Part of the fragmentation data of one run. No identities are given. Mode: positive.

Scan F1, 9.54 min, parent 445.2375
[445.2391,100]
[443.3321,81]
[399.2397,13]
[442.3033,11]
[443.2285,11]
[443.2838,10]
[123.0383,8]
[443.1688,7]
[230.9903,7]
[389.1840,7]

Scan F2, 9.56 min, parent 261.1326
[108.9474,100]
[126.0273,80]
[149.0501,47]
[181.0034,47]
[92.9828,41]
[136.0414,41]
[174.0673,41]
[165.1000,39]
[233.8955,36]
[137.0310,34]

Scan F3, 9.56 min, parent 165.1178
[124.0871,100]
[148.0870,23]
[125.0742,8]
[123.0966,6]
[83.0594,6]
[84.0433,5]
[82.0265,4]
[109.0784,4]
[107.0437,3]
[82.0670,3]

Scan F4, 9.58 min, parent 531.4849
[531.4855,100]
[226.9495,41]
[90.9753,13]
[158.9631,13]
[529.3716,11]
[191.0195,10]
[370.8878,8]
[235.9652,8]
[294.9431,7]
[363.0142,6]

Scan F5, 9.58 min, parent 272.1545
[272.1512,100]
[230.1417,56]
[270.2839,45]
[231.1419,20]
[172.0850,16]
[190.1020,14]
[148.0879,12]
[213.0400,9]
[214.1228,9]
[155.9992,8]

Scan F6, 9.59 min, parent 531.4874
[531.4844,100]
[226.9533,20]
[90.9766,8]
[158.9646,6]
[529.3762,3]
[362.9299,3]
[227.9534,3]
[188.9508,2]
[381.9757,2]
[238.9999,2]

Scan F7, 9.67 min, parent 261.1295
[261.1331,100]
[90.9770,41]
[126.0292,16]
[160.1103,7]
[137.1302,7]
[215.1433,7]
[259.2836,6]
[125.0272,6]
[158.9597,6]
[124.0682,5]

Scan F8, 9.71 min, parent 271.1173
[230.1393,100]
[124.0912,28]
[135.0057,21]
[188.1445,18]
[148.0891,18]
[201.1432,15]
[231.1298,13]
[255.1408,12]
[211.8714,12]
[229.1505,12]

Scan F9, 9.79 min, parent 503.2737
[170.0397,100]
[457.2801,80]
[298.9761,68]
[195.9777,65]
[501.3335,59]
[158.9622,57]
[501.2602,47]
[169.0370,43]
[336.9884,42]
[484.0932,39]

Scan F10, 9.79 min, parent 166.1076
[124.0875,100]
[125.0791,10]
[148.0843,5]
[149.0811,3]
[137.0887,3]
[108.0394,2]
[136.0983,2]
[84.0417,2]
[149.0538,2]
[150.0588,2]

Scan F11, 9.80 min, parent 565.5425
[264.2702,100]
[546.5269,46]
[547.5286,26]
[265.2720,21]
[226.9519,19]
[282.2776,14]
[562.3323,13]
[562.5186,7]
[252.2666,6]
[528.5168,6]

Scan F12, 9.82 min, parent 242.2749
[87.9870,100]
[158.9613,93]
[201.1067,93]
[107.9503,90]
[87.9740,72]
[200.1039,72]
[189.1143,66]
[203.1044,66]
[91.9645,59]
[175.9592,59]

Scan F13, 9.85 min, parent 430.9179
[226.9522,100]
[429.2831,47]
[429.2029,26]
[429.3153,24]
[90.9780,19]
[428.3007,14]
[158.9655,13]
[428.3305,13]
[80.9493,12]
[162.9983,12]

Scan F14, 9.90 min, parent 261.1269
[90.9770,100]
[142.0502,27]
[158.9690,25]
[111.0423,20]
[113.0540,20]
[126.0283,20]
[176.0830,20]
[229.0972,18]
[187.9981,18]
[201.0492,18]

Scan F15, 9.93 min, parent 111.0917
[111.0927,100]
[100.0140,7]

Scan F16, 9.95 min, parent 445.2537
[443.3413,100]
[399.2329,25]
[197.0674,18]
[226.9510,15]
[157.0832,14]
[213.9835,13]
[313.0049,12]
[332.2247,11]
[443.2456,11]
[92.9799,11]

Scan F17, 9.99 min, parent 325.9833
[90.9768,100]
[158.9670,58]
[105.0019,19]
[190.9049,11]
[148.0033,9]
[210.0584,9]
[283.9968,9]
[301.1421,8]
[147.0178,8]
[179.1062,8]

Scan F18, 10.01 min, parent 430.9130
[226.9511,100]
[429.2875,61]
[90.9759,31]
[158.9627,25]
[428.3024,24]
[429.2198,16]
[362.9134,12]
[216.9251,11]
[226.9231,11]
[294.9576,11]

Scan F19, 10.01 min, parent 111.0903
[111.0921,100]
[107.0127,6]

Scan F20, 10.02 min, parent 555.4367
[555.4381,100]
[553.3428,55]
[273.1751,32]
[327.2222,29]
[553.8578,19]
[226.9489,18]
[87.0454,15]
[235.1678,15]
[553.2661,14]
[296.9816,12]

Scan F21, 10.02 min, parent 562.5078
[559.5178,100]
[559.3800,91]
[560.5154,53]
[560.3826,34]
[310.3218,19]
[559.8656,17]
[124.0576,15]
[226.9474,14]
[282.2814,13]
[87.0423,12]

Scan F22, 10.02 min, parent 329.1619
[90.9776,100]
[207.1279,61]
[158.9617,39]
[105.0010,38]
[283.1578,34]
[80.9458,29]
[123.0455,26]
[191.0232,21]
[327.3886,21]
[260.9776,20]

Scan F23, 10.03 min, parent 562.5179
[562.5150,100]
[559.5070,75]
[560.5200,58]
[559.3816,55]
[560.3718,29]
[226.9519,21]
[559.8585,13]
[560.4690,10]
[204.0613,9]
[365.1229,8]

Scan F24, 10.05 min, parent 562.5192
[562.5154,100]
[559.5115,83]
[559.3842,78]
[560.5249,54]
[560.3793,23]
[559.8738,14]
[102.8919,11]
[559.2951,11]
[515.3168,9]
[560.4655,9]

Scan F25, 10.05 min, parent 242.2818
[242.2839,100]
[190.9905,8]
[90.9778,7]
[173.9897,7]
[186.1203,7]
[218.9960,5]
[202.1476,5]
[172.9922,4]
[107.9680,4]
[124.0748,4]

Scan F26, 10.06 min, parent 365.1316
[226.9511,100]
[90.9774,79]
[158.9651,47]
[163.0002,35]
[363.1864,19]
[181.0883,13]
[298.9698,13]
[363.2203,13]
[147.0178,12]
[363.2490,12]

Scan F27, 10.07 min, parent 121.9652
[121.9667,100]
[105.0719,9]

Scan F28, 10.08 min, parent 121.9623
[121.9647,100]
[103.9578,13]

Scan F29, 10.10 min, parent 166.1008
[166.0987,100]
[124.0877,80]
[125.0785,12]
[148.0933,8]
[107.0613,4]
[84.0452,3]
[123.0986,3]
[85.0441,2]
[137.0595,2]
[149.0767,2]

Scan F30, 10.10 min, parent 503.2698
[457.2792,100]
[475.4872,79]
[168.0773,74]
[428.4047,74]
[501.3744,74]
[501.3415,66]
[333.1574,57]
[501.2440,55]
[162.9989,52]
[323.1151,52]

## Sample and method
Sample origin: Homo sapiens
MS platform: impact
Study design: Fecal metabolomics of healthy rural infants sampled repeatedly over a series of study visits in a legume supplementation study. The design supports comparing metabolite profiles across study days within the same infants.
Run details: method: C18 reverse phase, ESI positive, Maxis Impact HD; clinical group: healthy; material: feces; extract: ethanol-water (9:1); time: day 0
Study: Malawi Legume Study
